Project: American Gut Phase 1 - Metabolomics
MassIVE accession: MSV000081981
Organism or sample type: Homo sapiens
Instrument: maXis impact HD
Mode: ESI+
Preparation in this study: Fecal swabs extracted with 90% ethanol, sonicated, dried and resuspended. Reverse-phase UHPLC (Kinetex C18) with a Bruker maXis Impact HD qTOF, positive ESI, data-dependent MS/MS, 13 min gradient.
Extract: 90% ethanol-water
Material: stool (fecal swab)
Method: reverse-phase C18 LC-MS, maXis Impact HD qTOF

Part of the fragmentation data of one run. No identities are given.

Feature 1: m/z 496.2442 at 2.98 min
496.2440	100
438.2387	13
437.2343	62
283.1155	3
256.0987	3

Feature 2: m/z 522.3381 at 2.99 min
522.3384	5
520.3326	91
505.3119	5
504.3087	22
503.3056	100
459.2794	3
415.2523	2
309.1898	3
271.1305	24
265.1643	4
221.1372	8
178.1148	2
177.1113	23
134.0883	4
133.0849	51
89.0588	49
87.0431	4

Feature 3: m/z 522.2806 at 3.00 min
520.3325	93
505.3120	5
504.3091	23
503.3059	100
459.2790	3
415.2534	3
353.2161	2
309.1899	4
272.1325	2
271.1298	33
265.1636	5
221.1372	8
177.1115	20
134.0886	2
133.0851	36
89.0588	33
87.0434	3

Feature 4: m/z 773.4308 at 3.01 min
522.7816	5
522.2798	10
273.1251	2
272.1321	7
271.1299	100
249.1159	4

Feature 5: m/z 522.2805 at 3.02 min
520.3328	97
505.3116	5
504.3096	23
503.3062	100
459.2783	3
415.2532	3
353.2151	2
309.1894	3
271.1298	29
265.1639	5
221.1380	8
177.1115	21
134.0882	3
133.0853	38
89.0588	34
87.0430	3

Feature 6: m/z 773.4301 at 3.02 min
522.7818	6
522.2800	11
277.0963	2
272.1332	7
271.1305	100
249.1168	4

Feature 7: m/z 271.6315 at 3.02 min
251.0799	29
250.1217	6
249.1172	100
234.0717	3
233.0698	35
227.1048	29
218.1004	6
207.0541	52
205.0892	14
205.0408	4
196.0847	13
189.0426	26
183.0777	13
181.0385	9
174.0720	16
163.0276	24
161.0647	30
152.0578	8
145.0171	14
139.0516	6
89.0583	8

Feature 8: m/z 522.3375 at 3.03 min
522.3380	5
520.3333	91
505.3109	6
504.3085	22
503.3061	100
459.2795	3
415.2523	2
309.1916	4
271.1297	11
265.1631	4
221.1380	7
177.1113	22
134.0896	3
133.0851	47
131.0693	2
90.0625	2
89.0587	47
87.0433	3

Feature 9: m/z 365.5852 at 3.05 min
338.0802	14
336.0638	11
333.0878	26
320.0668	8
274.0684	8
259.0681	9
246.0848	6
243.0230	6
241.0279	32
201.0654	7
195.0250	6
189.0668	7
173.0739	8
160.0417	86
151.9825	31
146.0610	6
132.0422	9
122.0269	16
120.0110	6
115.0499	100
114.0369	24
87.0263	6

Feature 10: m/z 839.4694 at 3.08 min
567.3102	2
566.8085	7
566.3068	12
295.1429	2
294.1455	6
293.1436	100
271.1296	3

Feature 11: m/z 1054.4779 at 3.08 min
1054.4813	3
549.3345	5
548.3353	29
547.3333	100
510.1456	3
509.1530	4
508.1515	36
464.1586	5
395.1046	3
394.1050	15
351.1221	5
350.1176	31
349.1132	3
333.0893	9
304.1086	3
221.1374	4
218.0925	3
177.1114	15
174.0568	8
160.0410	9
133.0849	28
89.0586	11

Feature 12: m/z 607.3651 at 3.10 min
605.2731	3
549.3378	6
548.3355	28
547.3326	100
503.3159	2
293.1429	8
283.1700	2
265.1632	3
221.1369	4
177.1108	15
133.0848	27
89.0588	27
87.0439	3
